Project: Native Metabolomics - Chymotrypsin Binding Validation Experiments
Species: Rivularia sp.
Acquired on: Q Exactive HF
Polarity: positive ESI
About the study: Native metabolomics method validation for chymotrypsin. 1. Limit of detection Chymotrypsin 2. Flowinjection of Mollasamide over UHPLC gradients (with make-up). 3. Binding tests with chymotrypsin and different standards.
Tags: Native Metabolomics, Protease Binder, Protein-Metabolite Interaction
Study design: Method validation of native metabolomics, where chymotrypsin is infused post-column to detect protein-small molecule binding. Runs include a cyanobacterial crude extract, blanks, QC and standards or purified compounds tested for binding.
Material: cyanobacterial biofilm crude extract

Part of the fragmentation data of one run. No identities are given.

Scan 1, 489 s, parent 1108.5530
 ProductMz  INTENSITY
=====================
  150.0911        613
  249.1214        611
  302.1476        579
  304.1637        637
  330.1413        594
  357.1890        572
  385.1856       1549
  413.1790       2549
  498.2321        833
  525.2683        662
  544.2358        687
  611.3144        629
  639.3157        662
  657.3209       1696
  915.4595        569
  933.4683       9521
  949.4535        607
 1108.5525      10000

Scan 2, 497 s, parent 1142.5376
 ProductMz  INTENSITY
=====================
  150.0912        515
  263.1009        569
  283.1043        562
  320.1579        568
  384.1523        471
  401.1795       1003
  429.1745       1615
  514.2243        477
  559.2504        853
  660.2994        498
  661.2947        569
  707.2999       1388
  866.3741        566
  939.4243        676
  965.4384        484
  967.4539       2208
  983.4478       7461
 1142.5375      10000

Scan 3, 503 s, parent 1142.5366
 ProductMz  INTENSITY
=====================
  283.1050        732
  304.1615        599
  357.1899        774
  384.1534        712
  385.1851       1395
  413.1794       2380
  498.2344        648
  559.2531        756
  645.3019        901
  660.3018        649
  673.2976        746
  691.3060       1946
  850.3773        795
  923.4222        671
  949.4452        612
  967.4532      10000
  983.4501       1005
 1142.5376       9941

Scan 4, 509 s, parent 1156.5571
 ProductMz  INTENSITY
=====================
  140.1069       3196
  150.0911       1509
  151.0864        776
  162.0549        833
  168.1019       3159
  179.0813       1320
  223.1441        724
  243.0809       1703
  251.1391        758
  415.2320       2124
  420.1578        779
  436.2445       1019
  528.2833       1047
  657.3208       1641
  816.3934       1046
  933.4684       7480
 1092.5583      10000
 1156.5596       2712

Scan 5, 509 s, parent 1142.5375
 ProductMz  INTENSITY
=====================
  150.0907        709
  283.1057        717
  304.1622        645
  357.1887        690
  385.1841       1230
  413.1804       1937
  429.1701        874
  559.2489        880
  645.2960        784
  660.2975        948
  673.2868        648
  691.3044       2098
  850.3674        780
  866.3796        760
  923.4225        599
  967.4520       7725
  983.4485       2803
 1142.5381      10000

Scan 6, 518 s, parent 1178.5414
 ProductMz  INTENSITY
=====================
  273.1209        599
  328.1633       1081
  330.1781       1047
  356.1585        679
  383.2037        722
  411.2013       1694
  439.1949       2234
  524.2441        638
  567.2512        643
  635.2751        583
  653.2924       1788
  812.3501        604
  885.4102        429
  911.4178        647
  929.4372       9233
  993.4232        695
 1114.5433      10000
 1178.5463       1653

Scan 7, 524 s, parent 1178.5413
 ProductMz  INTENSITY
=====================
  123.8342        478
  217.1927        428
  273.1219        483
  328.1624        781
  330.1773        677
  356.1583        503
  383.2064        607
  411.2003       1122
  439.1963       1652
  567.2548        411
  607.2861        431
  653.2930       1022
  812.3507        366
  885.4067        390
  929.4372       7466
  993.4322        671
 1114.5432      10000
 1178.5315       2100

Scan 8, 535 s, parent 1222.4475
 ProductMz  INTENSITY
=====================
  283.1046        807
  304.1644        577
  357.1905        669
  384.1528        641
  385.1867       1288
  401.1788        566
  410.1247        484
  413.1812       1442
  429.1740        635
  645.3040        592
  673.2928        475
  691.3057       1270
  707.3013        592
  740.2069        486
 1029.3480        595
 1047.3627       7363
 1063.3574       3535
 1222.4471      10000

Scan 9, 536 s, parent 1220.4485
 ProductMz  INTENSITY
=====================
  283.1046        803
  302.1455        604
  304.1631        632
  357.1912        826
  384.1539        568
  385.1862       1453
  413.1800       2318
  637.1641        619
  645.2996        827
  673.2933        592
  691.3060       1973
  738.2156        605
 1001.3442        638
 1027.3506        780
 1045.3641      10000
 1061.3590       1390
 1202.4364        669
 1220.4484       9565

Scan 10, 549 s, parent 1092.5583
 ProductMz  INTENSITY
=====================
  150.0914        506
  249.1209        561
  304.1623        689
  357.1899        679
  385.1846       1375
  413.1796       2426
  498.2314        676
  525.2645        626
  543.2524        613
  611.3165        742
  626.3166        572
  639.3120        585
  657.3211       1913
  816.3934        793
  889.4398        600
  915.4633        594
  933.4687       9590
 1092.5580      10000

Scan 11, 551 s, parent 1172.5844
 ProductMz  INTENSITY
=====================
  150.0917        356
  330.1434        371
  415.2324       1309
  431.2278        686
  528.2804        711
  574.2854        381
  675.3480        701
  691.3435        423
  703.3438        430
  721.3526       1220
  737.3489        673
  880.4200        466
  896.4259        464
  979.4897        396
  997.5003       5532
 1013.4937       3418
 1154.5833        346
 1172.5841      10000

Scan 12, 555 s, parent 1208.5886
 ProductMz  INTENSITY
=====================
  328.1636        739
  330.1797        498
  356.1582        613
  441.2480       1757
  512.2850        615
  554.2945       1127
  597.3002        558
  637.3357        632
  665.3210        762
  683.3380       1743
  842.4049        852
  860.4127        537
  889.4362        369
  941.4668        505
  959.4857       9146
 1023.4846        925
 1144.5894      10000
 1208.5902       2856

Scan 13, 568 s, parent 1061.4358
 ProductMz  INTENSITY
=====================
  117.9332        413
  348.1541        372
  389.2153       2205
  417.2110        344
  502.2638        851
  546.2893        394
  547.2876        390
  548.2691        484
  615.3489        614
  643.3482        435
  661.3527       1088
  687.3682        312
  705.3756        665
  900.3325        551
  944.3531        315
 1017.4098       1757
 1043.4332        554
 1061.4354      10000

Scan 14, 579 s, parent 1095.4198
 ProductMz  INTENSITY
=====================
  304.1274        374
  348.1525        457
  389.2158       2412
  417.2085        387
  433.2419        329
  502.2638        851
  548.2707        566
  649.3325        677
  677.3254        496
  693.3555        332
  695.3359       1169
  721.3513        338
  739.3635        602
  934.3199        417
  978.3411        329
 1051.3942       2050
 1077.4082        666
 1095.4202      10000

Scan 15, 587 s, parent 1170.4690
 ProductMz  INTENSITY
=====================
  249.1207        870
  302.1469        800
  304.1630        867
  330.1415        600
  357.1898        946
  385.1842       2028
  413.1793       2981
  498.2304        776
  544.2367        638
  603.1777        603
  611.3173        812
  639.3132        622
  657.3210       2240
  704.2256        706
  894.2974        678
  993.3615        707
 1011.3790      10000
 1170.4681       8135

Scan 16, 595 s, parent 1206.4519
 ProductMz  INTENSITY
=====================
  283.1050        696
  302.1471        743
  304.1625        721
  357.1897        718
  384.1529        619
  385.1847       1694
  413.1795       2325
  498.2325        566
  639.1617        582
  645.2989        767
  673.2950        576
  691.3049       2015
  740.2114        668
  930.2831        752
 1003.3358        708
 1029.3531        790
 1047.3625      10000
 1206.4526       8179

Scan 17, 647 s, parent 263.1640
 ProductMz  INTENSITY
=====================
   55.0550       3101
   67.0549       3765
   79.0548       3740
   81.0705       3235
   91.0547       3279
   93.0704       3845
   95.0859       3552
  111.0443       3804
  119.0858       4897
  129.0700       3062
  133.1013       4038
  143.0856       2786
  157.1012       3872
  161.0962       4104
  199.1482       4756
  217.1589       4065
  245.1536       3635
  263.1632      10000

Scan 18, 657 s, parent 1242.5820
 ProductMz  INTENSITY
=====================
  138.0594        377
  140.1069        420
  328.1626        830
  330.1786        345
  356.1576        900
  441.2472       2910
  469.2396        350
  554.2952       1323
  600.2996        710
  701.3632       1392
  729.3581        665
  747.3683       1951
  940.3990        894
  958.4139        354
 1039.4647        786
 1057.4767      10000
 1224.5781        457
 1242.5814       9219

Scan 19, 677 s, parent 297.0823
 ProductMz  INTENSITY
=====================
   67.0546        213
   73.0474       2166
   81.0705        276
   91.0579       2307
   95.0859        253
  225.0427       1429
  265.0194        898
  266.9986       3481
  281.0504       2041
  283.0300      10000

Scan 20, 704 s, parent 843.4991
 ProductMz  INTENSITY
=====================
   59.0498        340
   70.0657        632
  234.1850        435
  262.1800        497
  308.1583        323
  372.1895        269
  399.2253        268
  431.2267        352
  447.2212        686
  466.3050        462
  494.2986       2517
  523.3245        211
  569.3306      10000
  608.3048        249
  712.4041        403
  730.4148       2383
  843.4979       4475

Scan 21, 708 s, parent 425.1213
 ProductMz  INTENSITY
=====================
   74.0970        229
   89.0157        625
  107.0858       2539
  109.1015        216
  135.0806        230
  143.0622        636
  171.0570        897
  173.0294        220
  188.0527      10000
  202.0992        599
  207.0337       1283

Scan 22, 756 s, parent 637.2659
 ProductMz  INTENSITY
=====================
   59.0498        456
   74.0970        366
  445.2425        368
  446.2477        479
  459.2169       1043
  473.2335        736
  474.2440        432
  490.2418        415
  491.2411        404
  503.2073        781
  505.2584       1742
  518.2311       3005
  545.2172       1107
  546.2255       5615
  550.2190       5933
  559.2334        453
  577.2444       1323
  637.2648      10000

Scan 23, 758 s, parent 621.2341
 ProductMz  INTENSITY
=====================
  445.1962        674
  445.2400        930
  459.2174       2527
  473.2338       2368
  474.2410      10000
  475.2125       1032
  485.1972        662
  488.2206        574
  489.2286       2966
  490.2361       2269
  499.2124       2585
  500.2201       2384
  501.2296        646
  517.2228       1656
  519.2023        842
  534.2255       6123
  561.2123       1390
  621.2340       3716

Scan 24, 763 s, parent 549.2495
 ProductMz  INTENSITY
=====================
  407.2299        333
  421.2389        308
  433.2397        597
  435.2171        554
  445.1978        305
  446.2081        320
  449.2338        226
  450.2421        235
  460.2251       1858
  461.2325       1438
  463.2117       1061
  473.2337        249
  476.2571        314
  477.2727        433
  494.2720        214
  495.2754        474
  523.2702        950
  533.2545      10000

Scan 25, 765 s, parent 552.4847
 ProductMz  INTENSITY
=====================
   57.0706        905
   74.0970      10000
  434.2457        237
  461.2281        627
  462.2365        520
  464.2143        374
  479.2415        242
  524.2745        264
  534.2580       3569
  537.2476        230

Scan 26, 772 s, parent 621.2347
 ProductMz  INTENSITY
=====================
  445.1928        718
  459.2169       1719
  473.2331       1119
  474.2409      10000
  475.2085        355
  485.1938        427
  489.2294        860
  490.2369        686
  499.2123        816
  500.2199       1650
  501.2312        482
  517.2222        716
  534.2254       1713
  545.2178        363
  547.2336       3137
  561.2118        422
  562.2173        297
  577.2429        559

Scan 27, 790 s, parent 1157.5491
 ProductMz  INTENSITY
=====================
  433.1924        208
  434.2453        283
  435.2546        884
  447.2159        571
  506.2336        287
  507.2765       1043
  517.2620        233
  535.2704      10000
  545.2545       2603
  573.2490        666
  605.2756       1370
  623.2870       1407

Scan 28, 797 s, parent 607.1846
 ProductMz  INTENSITY
=====================
  435.1110       3059
  436.1189       4150
  449.1281       1046
  450.1349       2230
  463.1455       6021
  464.1549       1045
  465.1581       2761
  477.1138        753
  491.1378       2578
  492.1438        720
  522.1555        610
  531.1315       1287
  547.1635       1903
  550.1501       1857
  551.1945       3018
  578.1823       1340
  579.1896       6025
  607.1843      10000

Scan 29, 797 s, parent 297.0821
 ProductMz  INTENSITY
=====================
   55.0547        271
   57.0706        378
   69.0705        462
   73.0474       2123
   81.0704        359
   83.0861        428
   91.0578       2206
   95.0860        304
   97.1012        270
  111.1171        203
  121.1007        235
  155.1539        203
  225.0426       1499
  265.0188        694
  266.9989       3579
  275.7140        260
  281.0508       1655
  283.0301      10000

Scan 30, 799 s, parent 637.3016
 ProductMz  INTENSITY
=====================
  216.8406        487
  435.2174       1565
  449.2383        681
  450.2432        390
  462.2050        433
  463.2122       2568
  477.2260       2661
  478.2378        703
  491.2426        476
  521.2145        611
  531.2416        493
  533.2538        841
  535.2335       1743
  550.2575      10000
  551.2651       3596
  577.2417        449
  595.2548       9771
  637.2942       7119

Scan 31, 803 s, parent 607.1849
 ProductMz  INTENSITY
=====================
  435.1111       2693
  436.1190       4282
  449.1288       1069
  450.1348       2467
  463.1462       5664
  464.1579        839
  465.1577       2612
  477.1123        729
  491.1377       2617
  492.1422        736
  522.1562        671
  531.1326       1472
  547.1628       1787
  550.1508       1677
  551.1953       2910
  578.1826       1523
  579.1903       5352
  607.1838      10000

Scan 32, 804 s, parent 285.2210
 ProductMz  INTENSITY
=====================
   57.0705       1575
  117.0700       2123
  129.0699       3555
  131.0857       3130
  145.1012       3567
  157.1012       2415
  159.1166       3081
  169.1010       2031
  171.1167       2435
  173.1324       2754
  183.1168       2274
  185.1321       1826
  187.1479       2095
  201.1640       2355
  211.1484       1619
  241.1948       1501
  267.2107       5083
  285.2202      10000

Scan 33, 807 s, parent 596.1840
 ProductMz  INTENSITY
=====================
  466.1211       1271
  467.1291        975
  480.1444        974
  481.1443        703
  493.1066        377
  494.1563       2583
  495.1582       1576
  496.1591       1500
  508.1275        489
  522.1445        205
  534.1472        558
  550.1789       2140
  553.1650        397
  566.1570        574
  567.1442        895
  568.1890       3071
  581.1600        307
  596.1834      10000

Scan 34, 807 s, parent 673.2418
 ProductMz  INTENSITY
=====================
  458.2070       1934
  491.2399        671
  499.1896       2729
  513.2049       3870
  514.2136        745
  521.1693        680
  545.2184       1898
  550.2555        807
  571.2103       4746
  577.2448       1929
  581.1962       2180
  585.2256       1384
  586.2337      10000
  605.2395        927
  613.2234       1490
  637.2642       1675
  641.2158       2024
  673.2408       3276

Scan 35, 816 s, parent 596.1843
 ProductMz  INTENSITY
=====================
   74.0970        340
  466.1216       1398
  467.1288        890
  480.1432        897
  481.1448        776
  493.1042        326
  494.1560       2612
  495.1623        352
  496.1669        952
  508.1304        524
  522.1443        255
  534.1478        602
  550.1786       2170
  553.1620        244
  567.1445        914
  568.1895       3157
  581.1599        267
  596.1839      10000

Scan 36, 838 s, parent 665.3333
 ProductMz  INTENSITY
=====================
  407.2220        260
  421.2382        272
  444.2316        242
  458.2500        351
  459.2104        612
  472.2249        371
  473.2335       2825
  485.2338       1118
  487.2509        403
  499.2120        237
  503.2447        605
  513.2289        304
  515.2437        481
  531.2385       1011
  587.3013      10000
  615.2963       1927
  647.3224       3999
  665.3314        332

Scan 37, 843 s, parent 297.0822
 ProductMz  INTENSITY
=====================
   57.0705        429
   69.0705        424
   71.0861        406
   73.0474       3137
   81.0704        261
   83.0861        404
   91.0578       1746
   97.1015        308
  121.1014        239
  135.1170        262
  149.1326        278
  219.2104        399
  225.0428       1497
  237.2215        243
  265.0200       1353
  266.9989       3828
  281.0509       2217
  283.0302      10000

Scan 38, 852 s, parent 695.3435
 ProductMz  INTENSITY
=====================
  465.2291       1379
  479.2438       5347
  493.2606        859
  503.2451       1991
  521.2544        832
  537.2457        933
  549.3260       1820
  563.3015       1578
  579.2972       1135
  580.3055       1805
  593.3127       3120
  603.2972       1210
  607.3278       2037
  608.3353      10000
  635.3103       1813
  663.3141       1600
  677.3314       1150
  695.3441       3232

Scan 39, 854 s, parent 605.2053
 ProductMz  INTENSITY
=====================
  461.1265       3508
  462.1344       3271
  475.1464       1903
  476.1501       2350
  488.1158        414
  489.1610       4600
  490.1667       1193
  491.1742       2322
  503.1428        722
  517.1561        395
  529.1512        818
  545.1846       1340
  548.1726        716
  562.1883        844
  576.1650       2150
  577.2099       6191
  590.1828        552
  605.2049      10000

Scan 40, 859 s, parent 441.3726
 ProductMz  INTENSITY
=====================
   69.0704       3386
   81.0705       3933
   83.0861       2771
   95.0860      10000
  107.0860       4036
  109.1015       6914
  119.0859       2734
  121.1017       3787
  123.1168       3989
  133.1013       3506
  135.1169       4470
  149.1327       2189
  161.1333       2585
  175.1482       4456
  193.1589       2185
  405.3517       3477
  423.3622       9312
  441.3707       5396

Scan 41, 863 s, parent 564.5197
 ProductMz  INTENSITY
=====================
   57.0705       1033
   73.0473        773
   74.0970      10000
   91.0578       1405
  167.0552        875
  168.0559        259
  296.2579        334
  504.2472        223

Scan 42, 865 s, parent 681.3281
 ProductMz  INTENSITY
=====================
   74.0970        786
  465.2289       5068
  479.2445       1903
  480.2516       1451
  503.2439      10000
  521.2544       2844
  537.2486        759
  547.2315        595
  563.3018       4441
  565.2445       3713
  579.2717        597
  589.2831        843
  594.3176       1803
  607.2911       6846
  621.3088        845
  622.3130       1414
  649.3016       2839
  681.3283       3914

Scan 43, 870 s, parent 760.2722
 ProductMz  INTENSITY
=====================
   57.0706       1445
   58.0658        288
   59.0498        392
   74.0970      10000
   75.1004        420
   81.0702        220
  216.7949       1111
  236.1488       1327
  237.1527        586
  303.3197        243
  474.3737        229
  475.3829        246

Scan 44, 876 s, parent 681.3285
 ProductMz  INTENSITY
=====================
   74.0971       1205
  421.2398        765
  465.2287       5000
  479.2445       1541
  480.2520       1089
  501.2284        791
  503.2439      10000
  521.2548       3069
  547.2342       1484
  563.3023       4824
  565.2448       3286
  589.2823       1863
  594.3208        864
  607.2918       5879
  621.3069       1271
  622.3130       1223
  649.3022       6812
  681.3276       2063

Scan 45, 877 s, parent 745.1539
 ProductMz  INTENSITY
=====================
   73.0474       5283
   74.0972        471
   91.0579      10000
  149.0449       2327
  167.0555       9722
  225.0434        928
  239.0950       1990
  285.0087        839
  299.0604        983
  344.9771        505
  402.9633        428
  418.9957       1892
  460.9510       2255
  478.9637       1454
  518.9397       1615
  534.9709       6230
  536.9512        833
  552.9804       1270

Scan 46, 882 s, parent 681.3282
 ProductMz  INTENSITY
=====================
   59.0499       1278
   74.0970       2106
  262.2525       1698
  263.2560       1694
  465.2287       4119
  479.2411       1466
  503.2446      10000
  521.2548       2295
  547.2319       1766
  563.3020       4714
  565.2466       2356
  589.2841       1841
  594.3222       1757
  607.2928       5288
  621.3111       1677
  622.3132       1272
  649.3019       6313
  681.3236       2231

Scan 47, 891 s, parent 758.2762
 ProductMz  INTENSITY
=====================
   57.0705       1284
   58.0658        265
   59.0499        247
   74.0970      10000
   91.0581        221
  144.1012        271
  236.1488       1605
  299.0625        278
  474.3819        519
  520.3639        245

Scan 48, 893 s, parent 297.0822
 ProductMz  INTENSITY
=====================
   55.0548        361
   57.0706        345
   69.0705        418
   73.0474       2267
   81.0701        320
   83.0858        446
   91.0579       2135
   97.1014        290
  121.1007        266
  217.0459        597
  217.0726        765
  219.2086        281
  225.0429       1405
  265.0205        667
  266.9992       4165
  281.0503       1808
  283.0303      10000
  283.0657        447

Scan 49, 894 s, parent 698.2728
 ProductMz  INTENSITY
=====================
   57.0706       1335
   59.0498        806
   69.0706        475
   72.0436        235
   74.0970      10000
   81.0704        293
  182.8552        266
  262.2529       2029
  280.2616        392
  303.3247        553
  399.2517        340
  490.3158        304
  580.3242        372
  666.3256        348

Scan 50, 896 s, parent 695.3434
 ProductMz  INTENSITY
=====================
  420.2289        538
  421.2387       1048
  465.2287       5474
  479.2445       1235
  480.2520        892
  487.2119        436
  491.2045        645
  501.2304        608
  503.2442      10000
  577.3170       6528
  593.3131        745
  603.2963       2104
  608.3386        443
  621.3067       7852
  635.3240       1185
  636.3289       1047
  663.3173       5234
  695.3434       1587

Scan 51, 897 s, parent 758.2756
 ProductMz  INTENSITY
=====================
   57.0705       1281
   58.0658        234
   59.0498        454
   74.0970      10000
  144.1023        216
  216.9049        801
  225.0406        207
  236.1493       1866
  299.0625        328
  303.3398        208
  456.3670        220
  474.3777        668
  520.3604        235

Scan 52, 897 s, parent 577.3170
 ProductMz  INTENSITY
=====================
  433.1923        562
  434.2476        755
  435.2539       2537
  447.2160       1925
  461.2319        755
  463.2844        373
  506.2305        551
  507.2755       2402
  517.2596        363
  534.2622        305
  535.2699      10000
  549.3232        295
  577.3167       9448

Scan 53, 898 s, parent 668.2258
 ProductMz  INTENSITY
=====================
   57.0706       1448
   59.0499        545
   73.0474       1138
   74.0970      10000
   91.0578       2484
  149.0449        307
  167.0550        806
  224.2368        265
  225.0429        259
  226.0437        256
  239.0949        295
  240.0959        249
  285.0101        257
  359.0288        939
  360.0289       1130

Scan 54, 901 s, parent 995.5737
 ProductMz  INTENSITY
=====================
  255.1131        963
  263.1290        629
  267.1122        758
  268.1201       1664
  281.0915        692
  303.3111        594
  325.0806        706
  506.2042       1047
  521.1924        739
  523.2130        743
  593.1989        662
  609.2286        637
  610.2192       5596
  625.2259       1151
  635.2114       1042
  653.2241      10000
  667.2355        565
  685.2499       2646

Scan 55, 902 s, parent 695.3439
 ProductMz  INTENSITY
=====================
   59.0498       1272
   74.0968       1067
  303.3180       1011
  421.2393       1006
  465.2286       5278
  479.2433       1626
  480.2494       1139
  491.2077        831
  501.2268        900
  503.1662        688
  503.2445      10000
  577.3171       6792
  603.2990       1777
  621.3062       8857
  635.3154       1726
  636.3273       1173
  663.3154       4941
  695.3421       2430

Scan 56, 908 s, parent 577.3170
 ProductMz  INTENSITY
=====================
   91.0579        267
  167.0554        206
  433.1908        403
  434.2473        520
  435.2539       2052
  447.2160       1422
  461.2311        568
  463.2842        323
  506.2293        528
  507.2760       2097
  517.2615        302
  534.2631        267
  535.2703      10000
  549.3234        282
  577.3171       9209

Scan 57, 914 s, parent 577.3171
 ProductMz  INTENSITY
=====================
   91.0579        331
  115.0365        281
  217.0614        260
  230.9930        326
  351.2502       2151
  433.2009        364
  434.2468        520
  435.2535       1963
  447.2153       1685
  461.2309        583
  463.2863        327
  506.2310        534
  507.2751       1997
  517.2574        271
  534.2594        289
  535.2700      10000
  549.3168        262
  577.3170       9878

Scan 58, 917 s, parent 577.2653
 ProductMz  INTENSITY
=====================
   91.0578        464
  230.9942        338
  285.0093        240
  303.3295        339
  351.2504       1545
  433.2038        526
  434.2470        481
  435.2538       2384
  435.3152        223
  447.2156       1665
  461.2340        556
  463.2858        366
  506.2296        592
  507.2755       2274
  517.2614        263
  534.2587        242
  535.2700      10000
  549.3208        389

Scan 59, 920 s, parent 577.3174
 ProductMz  INTENSITY
=====================
   73.0471        485
   91.0578       1283
  230.9923        429
  285.0105        496
  299.0601        411
  303.3153        639
  351.2503       1289
  355.0698        657
  433.2003        457
  434.2428        795
  435.2546       2554
  447.2157       1841
  448.2610        386
  461.2323        847
  507.2743       2150
  517.2603        406
  535.2698      10000
  577.3177       8062

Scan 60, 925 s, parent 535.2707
 ProductMz  INTENSITY
=====================
   79.1010        489
  178.7968        505
  218.0537       2455
  391.2195        515
  434.2463       1078
  447.2136       1028
  507.2742       1559
  535.2704      10000

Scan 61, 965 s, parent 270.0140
 ProductMz  INTENSITY
=====================
   50.6979      10000
   51.1518       9501
   57.4732       8486
   62.9312       7452
  179.3427       9838
  240.9168       8768

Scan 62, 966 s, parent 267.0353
 ProductMz  INTENSITY
=====================
   73.0474      10000
   74.0972        440
   85.1192        340
   91.0578       9393
   98.9862        337
  211.0269        765
  220.9698        620
  220.9914        607
  225.0425        524
  227.0220       1097
  229.0013       4268
  240.9464        927
  246.1851        348
  247.0138        732
  251.0043        772
  252.9825       2338
  265.0192       2044
  267.0347       2082

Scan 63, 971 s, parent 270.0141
 ProductMz  INTENSITY
=====================
   55.0557       8341
  105.8966       6842
  224.2186       9875
  267.9993      10000

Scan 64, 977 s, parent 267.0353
 ProductMz  INTENSITY
=====================
   73.0474       9865
   91.0579      10000
  211.0271        626
  220.1899        345
  220.2095        568
  225.0430        662
  227.0224       1210
  229.0012       4180
  240.9479        614
  247.0133        917
  248.9928        427
  250.9683        345
  251.0042        816
  252.9835       2961
  253.9553        552
  265.0189       2365
  267.0357       2087

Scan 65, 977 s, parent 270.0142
 ProductMz  INTENSITY
=====================
  125.1110       5915
  224.2072      10000
  267.9997       5335

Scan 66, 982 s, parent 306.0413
 ProductMz  INTENSITY
=====================
   66.0426       1029
  137.9614        597
  155.9715       1580
  156.9886        344
  158.0282      10000
  173.9820       2720
  176.0388       3687
  191.9928       1981
  199.0550        206
  221.9904       3318
  222.0131        464
  239.9998       3257
  240.0234       6514
  258.0338       4001
  263.0404        245

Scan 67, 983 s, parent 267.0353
 ProductMz  INTENSITY
=====================
   73.0473      10000
   91.0578       9449
  210.9911        381
  211.0287        765
  219.0230       1381
  225.0436        602
  227.0218       1220
  229.0014       4145
  240.9467        887
  247.0122        936
  250.9686        493
  251.0030        502
  252.9830       3463
  265.0193       2370
  267.0353       2745

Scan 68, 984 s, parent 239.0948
 ProductMz  INTENSITY
=====================
   84.9608        625
  127.0361        804
  143.0492       2705
  145.0464       9131
  155.0322        457
  161.0603       1305
  163.0563       3870
  171.0449       2668
  173.0411      10000
  180.8661        469
  189.0544        618
  191.0515       1683

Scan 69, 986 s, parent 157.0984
 ProductMz  INTENSITY
=====================
   73.0474       6050
   75.0266        201
   91.0578      10000
  114.0737        234
  157.0983       9395

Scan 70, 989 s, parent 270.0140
 ProductMz  INTENSITY
=====================
   64.8021       3824
   66.8586       4464
   80.5126       3912
  109.1947       4179
  220.1837      10000

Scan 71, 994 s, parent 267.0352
 ProductMz  INTENSITY
=====================
   73.0474      10000
   91.0577       8304
  105.0733        507
  122.9400        469
  211.0274        739
  220.2447        568
  227.0224       1092
  229.0006       3697
  240.9471        599
  247.0115       1051
  251.0041        852
  252.9827       2873
  253.9554        540
  265.0210       2073
  267.0350       1855

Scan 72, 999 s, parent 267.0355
 ProductMz  INTENSITY
=====================
   73.0474       9364
   91.0579      10000
  225.0441        677
  227.0231        918
  229.0017       3775
  247.0115        834
  251.0036        702
  252.9831       2280
  265.0196       2074
  267.0353       2254

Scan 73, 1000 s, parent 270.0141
 ProductMz  INTENSITY
=====================
   57.0274       3825
  180.1776       4596
  219.8561      10000

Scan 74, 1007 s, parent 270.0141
 ProductMz  INTENSITY
=====================
   83.0863       5919
  224.1996      10000
  268.0000       6427
